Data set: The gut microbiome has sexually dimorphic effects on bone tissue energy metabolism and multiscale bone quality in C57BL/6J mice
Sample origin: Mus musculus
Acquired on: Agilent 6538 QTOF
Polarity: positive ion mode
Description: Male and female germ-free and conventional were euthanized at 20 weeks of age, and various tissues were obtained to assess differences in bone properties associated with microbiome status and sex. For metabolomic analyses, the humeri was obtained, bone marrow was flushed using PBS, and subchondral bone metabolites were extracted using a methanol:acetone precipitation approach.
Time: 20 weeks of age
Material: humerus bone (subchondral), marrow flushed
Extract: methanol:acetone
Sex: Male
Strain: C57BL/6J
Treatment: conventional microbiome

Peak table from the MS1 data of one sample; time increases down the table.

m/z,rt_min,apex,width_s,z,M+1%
198.121,12.56,1.9e3,12,-,-
230.900,12.58,1.1e3,10,-,-
102.088,12.60,1.4e3,29,-,-
110.056,12.60,1.1e3,5,-,-
126.997,12.60,1.0e3,10,-,-
170.087,12.60,9.7e2,12,-,-
200.852,12.63,1.4e3,22,-,-
301.134,12.63,1.3e3,30,-,-
161.101,12.63,9.4e2,16,-,-
137.958,12.65,2.6e3,27,-,-
102.937,12.65,1.2e3,12,-,-
116.069,12.65,1.1e3,14,-,-
437.183,12.65,1.0e3,8,-,-
139.104,12.67,1.7e3,19,-,-
193.923,12.67,1.2e3,29,-,-
181.981,12.67,1.1e3,16,-,-
130.155,12.72,1.6e3,30,-,-
353.263,12.74,1.5e3,37,-,-
285.271,12.76,2.1e3,12,-,-
297.164,12.76,1.1e3,23,-,-
102.123,12.79,2.4e3,10,-,-
285.276,12.79,1.8e3,41,-,-
381.291,12.81,1.1e3,12,-,-
100.074,12.81,1.1e3,26,-,-
215.119,12.81,9.6e2,8,-,-
111.943,12.83,2.1e3,12,-,-
231.900,12.83,2.0e3,23,-,-
126.089,12.83,1.2e3,12,-,-
110.974,12.85,1.6e3,41,-,-
204.884,12.85,1.6e3,16,-,-
175.915,12.85,9.3e2,10,-,-
126.961,12.88,2.3e3,19,-,-
301.140,12.88,1.6e3,11,-,-
162.916,12.88,1.4e3,30,-,-
226.152,12.88,1.1e3,33,-,-
100.939,12.88,9.6e2,19,-,-
217.097,12.90,4.0e3,109,-,-
148.093,12.90,9.7e2,11,-,-
136.069,12.92,1.5e3,7,-,-
160.176,12.92,1.1e3,8,-,-
120.964,12.94,2.4e3,40,-,-
130.155,12.94,1.5e3,11,-,-
132.063,12.94,1.5e3,18,-,-
128.948,12.94,1.4e3,19,-,-
110.056,12.94,1.3e3,14,-,-
132.899,12.94,8.8e2,16,-,-
283.014,12.97,1.4e3,10,-,-
122.946,12.97,1.3e3,22,-,-
437.190,12.97,8.6e2,14,-,-
243.936,12.99,1.0e3,16,-,-
175.118,12.99,9.5e2,23,-,-
128.960,13.01,1.1e3,14,-,-
241.877,13.01,9.8e2,15,-,-
126.961,13.03,2.3e3,7,-,-
126.997,13.03,2.1e3,33,-,-
220.932,13.03,1.9e3,38,-,-
116.928,13.03,1.3e3,10,-,-
112.046,13.03,1.1e3,35,-,-
102.127,13.06,1.9e3,27,-,-
105.940,13.06,1.7e3,8,-,-
135.001,13.06,1.3e3,20,-,-
215.083,13.06,9.0e2,15,-,-
124.959,13.08,4.0e3,10,-,-
143.995,13.08,2.5e3,60,-,-
113.935,13.08,1.5e3,18,-,-
220.875,13.08,1.0e3,12,-,-
172.089,13.08,9.2e2,11,-,-
120.968,13.10,2.2e3,19,-,-
100.074,13.10,1.2e3,18,-,-
175.915,13.10,1.1e3,12,-,-
130.084,13.10,9.3e2,12,-,-
134.891,13.10,8.3e2,12,-,-
285.271,13.13,1.9e3,34,-,-
305.148,13.17,1.6e3,8,-,-
353.263,13.17,1.5e3,15,-,-
126.062,13.17,1.3e3,18,-,-
113.939,13.17,1.1e3,14,-,-
146.081,13.17,8.1e2,11,-,-
226.901,13.19,9.2e2,10,-,-
114.955,13.24,2.2e3,15,-,-
226.943,13.24,2.1e3,16,-,-
1521.950,13.24,1.1e3,38,-,-
123.154,13.24,9.2e2,29,-,-
285.276,13.26,2.0e3,23,-,-
130.155,13.26,1.1e3,23,-,-
241.125,13.26,9.3e2,12,-,-
126.961,13.28,2.3e3,5,-,-
114.088,13.28,1.1e3,29,-,-
114.951,13.31,2.3e3,18,-,-
128.948,13.31,1.4e3,37,-,-
324.886,13.31,9.2e2,14,-,-
124.963,13.33,3.6e3,42,-,-
139.100,13.33,1.0e3,10,-,-
124.152,13.35,1.7e3,38,-,-
166.128,13.35,1.4e3,29,-,-
156.074,13.35,1.2e3,12,-,-
138.994,13.35,9.4e2,12,-,-
353.256,13.38,1.6e3,25,-,-
109.099,13.38,9.3e2,15,-,-
161.977,13.40,1.3e3,14,-,-
116.069,13.40,1.0e3,19,-,-
106.047,13.40,8.4e2,26,-,-
213.886,13.42,1.4e3,23,-,-
160.176,13.42,1.3e3,11,-,-
111.943,13.44,1.4e3,11,-,-
1559.908,13.44,1.3e3,222,-,-
305.148,13.44,1.2e3,11,-,-
140.915,13.44,1.2e3,12,-,-
262.918,13.44,1.1e3,27,-,-
220.927,13.44,1.1e3,11,-,-
126.124,13.49,2.1e3,45,-,-
102.127,13.49,1.8e3,40,-,-
121.086,13.51,1.6e3,30,-,-
204.884,13.51,1.5e3,27,-,-
135.001,13.51,1.4e3,12,-,-
126.957,13.53,1.8e3,20,-,-
218.915,13.53,1.1e3,22,-,-
139.104,13.53,1.1e3,10,-,-
198.909,13.56,1.2e3,12,-,-
102.940,13.56,9.7e2,11,-,-
120.968,13.58,2.7e3,7,-,-
256.902,13.58,1.3e3,14,-,-
102.088,13.60,1.3e3,52,-,-
195.909,13.60,1.0e3,15,-,-
381.291,13.60,9.7e2,11,-,-
110.056,13.65,1.0e3,10,-,-
148.110,13.67,1.7e3,37,-,-
245.095,13.67,1.4e3,41,-,-
1221.988,13.67,9.6e2,12,-,-
437.183,13.67,7.3e2,27,-,-
353.263,13.69,2.2e3,37,-,-
142.945,13.69,9.3e2,8,-,-
1243.953,13.72,1.1e3,34,-,-
1559.922,13.72,8.3e2,8,-,-
295.188,13.74,9.9e2,11,-,-
132.899,13.76,8.9e2,15,-,-
285.276,13.78,1.5e3,10,-,-
204.884,13.78,1.2e3,16,-,-
109.987,13.78,9.2e2,25,-,-
102.053,13.81,1.7e3,27,-,-
132.063,13.81,1.5e3,25,-,-
158.959,13.81,1.5e3,31,-,-
134.891,13.81,1.2e3,33,-,-
114.951,13.83,1.7e3,14,-,-
110.974,13.83,1.0e3,11,-,-
291.187,13.83,9.8e2,11,-,-
324.886,13.83,9.2e2,14,-,-
126.965,13.85,1.6e3,16,-,-
198.909,13.85,1.6e3,11,-,-
262.918,13.85,1.1e3,16,-,-
246.857,13.85,9.9e2,11,-,-
267.113,13.87,7.4e2,11,-,-
120.964,13.90,3.0e3,53,-,-
100.074,13.90,1.4e3,15,-,-
425.210,13.90,1.2e3,10,-,-
231.905,13.92,2.2e3,142,-,-
193.991,13.92,1.3e3,15,-,-
197.910,13.92,9.6e2,22,-,-
148.906,13.92,9.3e2,7,-,-
215.083,13.94,1.1e3,14,-,-
259.108,13.94,1.1e3,8,-,-
124.959,13.97,3.3e3,12,-,-
297.164,13.97,1.4e3,11,-,-
128.948,13.97,1.3e3,18,-,-
161.101,13.97,1.2e3,14,-,-
113.935,13.97,1.1e3,14,-,-
301.134,13.99,1.5e3,102,-,-
138.994,13.99,1.3e3,37,-,-
148.105,13.99,1.2e3,20,-,-
110.970,14.01,1.7e3,25,-,-
295.188,14.01,1.2e3,16,-,-
116.928,14.03,1.2e3,75,-,-
110.056,14.03,1.1e3,22,-,-
141.957,14.06,1.9e3,14,-,-
102.088,14.06,7.6e2,11,-,-
102.123,14.08,1.2e3,11,-,-
114.951,14.10,1.4e3,19,-,-
110.945,14.12,1.4e3,11,-,-
1243.954,14.12,9.0e2,16,-,-
102.937,14.15,1.3e3,18,-,-
174.874,14.15,9.6e2,20,-,-
288.918,14.17,1.8e3,34,-,-
138.097,14.19,7.9e3,40,-,-
166.128,14.19,1.3e3,12,-,-
117.931,14.19,1.2e3,14,-,-
139.104,14.19,9.7e2,11,-,-
217.103,14.22,3.1e3,12,-,-
143.995,14.22,1.9e3,98,-,-
124.152,14.22,1.4e3,38,-,-
126.961,14.22,1.2e3,14,-,-
140.915,14.22,1.2e3,19,-,-
164.925,14.24,2.2e3,16,-,-
132.099,14.26,2.0e3,54,-,-
124.012,14.26,1.9e3,15,-,-
226.901,14.28,1.5e3,87,-,-
198.909,14.28,1.1e3,15,-,-
226.152,14.28,8.6e2,10,-,-
112.987,14.31,1.0e3,12,-,-
217.097,14.33,3.4e3,12,-,-
425.210,14.33,1.5e3,41,-,-
297.164,14.33,1.4e3,49,-,-
193.991,14.33,1.2e3,20,-,-
126.997,14.33,1.2e3,34,-,-
130.982,14.33,1.1e3,15,-,-
215.119,14.33,7.6e2,11,-,-
214.915,14.35,3.1e3,189,-,-
102.127,14.35,1.6e3,16,-,-
262.918,14.35,1.5e3,42,-,-
218.915,14.35,1.0e3,19,-,-
111.940,14.37,1.8e3,37,-,-
161.977,14.37,1.5e3,37,-,-
128.948,14.37,1.2e3,12,-,-
285.271,14.40,2.6e3,54,-,-
294.896,14.40,1.4e3,40,-,-
220.932,14.42,2.1e3,40,-,-
136.996,14.42,2.0e3,29,-,-
142.974,14.47,3.0e3,35,-,-
102.053,14.47,1.7e3,12,-,-
110.974,14.47,1.3e3,15,-,-
130.084,14.47,1.2e3,16,-,-
100.074,14.49,1.4e3,10,-,-
305.239,14.49,8.5e2,11,-,-
226.152,14.49,8.4e2,14,-,-
137.106,14.51,2.1e3,18,-,-
138.101,14.53,7.2e3,20,1,13
226.948,14.53,2.3e3,34,-,-
285.276,14.53,1.9e3,42,-,-
305.154,14.53,1.9e3,84,-,-
132.063,14.53,1.1e3,12,-,-
126.961,14.56,1.3e3,22,-,-
168.946,14.56,1.3e3,16,-,-
100.939,14.56,1.2e3,11,-,-
245.095,14.56,1.1e3,15,-,-
137.958,14.58,2.6e3,23,-,-
123.007,14.58,7.5e2,7,-,-
148.906,14.60,1.2e3,25,-,-
137.102,14.62,2.1e3,14,-,-
110.056,14.62,1.4e3,10,-,-
126.062,14.62,1.2e3,20,-,-
162.916,14.65,1.8e3,50,-,-
198.909,14.65,1.7e3,31,-,-
160.176,14.67,1.4e3,34,-,-
305.148,14.67,1.3e3,11,-,-
109.073,14.69,1.8e3,69,-,-
158.972,14.69,1.5e3,63,-,-
102.123,14.69,1.1e3,15,-,-
138.097,14.71,7.2e3,19,-,-
105.940,14.74,1.5e3,20,-,-
130.155,14.76,1.2e3,68,-,-
116.928,14.76,1.2e3,10,-,-
117.931,14.76,1.2e3,18,-,-
413.261,14.78,2.3e3,45,-,-
100.074,14.81,1.3e3,15,-,-
172.089,14.81,1.3e3,16,-,-
126.997,14.81,1.3e3,11,-,-
114.951,14.83,1.7e3,20,-,-
128.948,14.83,1.4e3,15,-,-
217.103,14.85,3.7e3,12,-,-
220.927,14.85,1.2e3,18,-,-
245.127,14.85,9.6e2,18,-,-
256.896,14.85,7.6e2,11,-,-
285.271,14.87,2.3e3,56,-,-
231.900,14.87,1.6e3,22,-,-
158.972,14.87,1.4e3,20,-,-
113.935,14.87,9.4e2,15,-,-
102.088,14.87,9.1e2,15,-,-
305.148,14.90,1.8e3,29,-,-
142.945,14.90,1.1e3,11,-,-
109.987,14.90,9.3e2,26,-,-
102.053,14.92,1.1e3,15,-,-
381.291,14.92,1.0e3,52,-,-
137.000,14.94,1.5e3,22,-,-
116.928,14.94,1.4e3,8,-,-
288.918,14.94,1.0e3,15,-,-
120.964,14.96,2.9e3,42,-,-
111.940,14.96,1.7e3,30,-,-
240.953,14.96,1.6e3,54,-,-
126.089,14.96,1.0e3,11,-,-
137.106,14.99,2.9e3,27,-,-
110.970,14.99,1.3e3,16,-,-
124.152,14.99,1.2e3,37,-,-
295.188,14.99,8.0e2,10,-,-
143.991,15.01,1.4e3,10,-,-
102.937,15.01,1.3e3,46,-,-
162.123,15.01,1.3e3,19,-,-
135.001,15.01,1.2e3,22,-,-
132.063,15.01,9.4e2,10,-,-
132.899,15.03,1.5e3,15,-,-
175.118,15.03,7.7e2,11,-,-
137.102,15.06,3.1e3,10,-,-
425.210,15.06,9.8e2,14,-,-
102.127,15.08,1.6e3,11,-,-
239.234,15.08,1.1e3,16,-,-
437.183,15.10,7.9e2,11,-,-
324.886,15.12,7.6e2,11,-,-
293.202,15.12,7.4e2,10,-,-
220.932,15.15,1.4e3,37,-,-
162.916,15.15,7.8e2,8,-,-
162.912,15.19,1.2e3,12,-,-
130.978,15.19,1.0e3,25,-,-
121.086,15.19,1.0e3,10,-,-
176.926,15.24,9.6e2,12,-,-
217.103,15.26,3.2e3,20,-,-
102.127,15.26,1.0e3,10,-,-
114.088,15.31,1.6e3,56,-,-
193.991,15.31,1.2e3,22,-,-
204.884,15.31,9.1e2,23,-,-
124.959,15.33,2.4e3,23,-,-
137.106,15.33,2.2e3,16,-,-
134.940,15.33,9.7e2,8,-,-
116.973,15.35,1.7e3,37,-,-
116.928,15.37,1.7e3,67,-,-
174.874,15.37,7.9e2,16,-,-
212.140,15.40,1.2e3,22,-,-
295.188,15.40,1.1e3,29,-,-
126.089,15.40,1.0e3,16,-,-
114.951,15.42,1.9e3,20,-,-
305.154,15.42,1.5e3,19,-,-
120.964,15.44,2.9e3,18,-,-
132.899,15.46,1.2e3,19,-,-
138.097,15.49,6.4e3,68,-,-
168.951,15.49,1.3e3,11,-,-
160.176,15.49,1.2e3,18,-,-
128.948,15.49,1.2e3,7,-,-
269.129,15.49,9.8e2,16,-,-
285.276,15.51,2.1e3,29,-,-
102.127,15.51,1.5e3,10,-,-
239.234,15.51,1.2e3,12,-,-
226.901,15.53,1.6e3,56,-,-
105.068,15.53,1.0e3,10,-,-
250.174,15.53,8.4e2,8,-,-
114.955,15.55,2.5e3,29,-,-
124.148,15.55,1.1e3,14,-,-
110.941,15.58,1.7e3,50,-,-
243.936,15.58,1.1e3,19,-,-
109.099,15.58,9.2e2,19,-,-
217.097,15.60,4.2e3,80,-,-
143.991,15.60,1.6e3,29,-,-
288.918,15.60,1.4e3,38,-,-
161.977,15.60,1.4e3,38,-,-
305.148,15.62,1.7e3,14,-,-
102.937,15.62,1.6e3,25,-,-
162.916,15.62,1.4e3,14,-,-
240.953,15.62,1.4e3,20,-,-
305.239,15.62,9.3e2,20,-,-
136.110,15.65,4.1e3,120,-,-
172.089,15.65,1.5e3,11,-,-
114.088,15.65,1.1e3,18,-,-
110.945,15.67,2.1e3,14,-,-
132.071,15.67,1.8e3,48,-,-
158.959,15.67,1.6e3,76,-,-
143.995,15.69,1.8e3,42,-,-
195.909,15.69,1.4e3,18,-,-
148.110,15.71,1.5e3,12,-,-
110.974,15.71,1.3e3,11,-,-
116.992,15.71,9.1e2,19,-,-
114.062,15.71,8.5e2,20,-,-
289.119,15.71,8.1e2,7,-,-
132.063,15.74,1.7e3,33,-,-
105.940,15.76,1.3e3,22,-,-
381.291,15.76,1.2e3,31,-,-
276.886,15.76,8.6e2,14,-,-
102.951,15.78,1.7e3,116,-,-
123.135,15.78,1.2e3,110,-,-
1243.957,15.80,1.2e3,109,-,-
267.113,15.80,1.1e3,27,-,-
262.918,15.80,1.0e3,25,-,-
176.926,15.83,1.5e3,34,-,-
1521.952,15.83,1.3e3,125,-,-
135.001,15.83,1.2e3,22,-,-
114.951,15.85,1.6e3,11,-,-
152.115,15.87,1.1e3,8,-,-
138.101,15.90,6.0e3,12,-,-
112.046,15.90,1.3e3,7,-,-
178.903,15.90,1.0e3,12,-,-
244.910,15.92,2.1e3,14,-,-
305.148,15.92,1.8e3,14,-,-
214.136,15.92,1.8e3,90,-,-
215.083,15.94,1.2e3,12,-,-
320.893,15.94,7.4e2,12,-,-
130.155,15.96,1.2e3,25,-,-
120.949,15.96,1.1e3,11,-,-
297.164,15.96,9.8e2,8,-,-
162.916,15.96,9.0e2,11,-,-
193.972,15.99,9.7e2,26,-,-
148.110,16.01,1.0e3,8,-,-
220.932,16.03,1.5e3,37,-,-
110.970,16.03,1.2e3,19,-,-
420.832,16.03,9.0e2,11,-,-
305.239,16.03,8.9e2,10,-,-
114.955,16.05,2.1e3,11,-,-
205.905,16.05,1.6e3,127,-,-
161.977,16.05,1.2e3,11,-,-
128.948,16.05,1.1e3,14,-,-
270.912,16.08,9.4e2,14,-,-
126.961,16.10,1.4e3,7,-,-
289.119,16.10,9.9e2,10,-,-
114.914,16.12,1.6e3,199,-,-
130.982,16.12,1.4e3,8,-,-
109.073,16.12,1.3e3,41,-,-
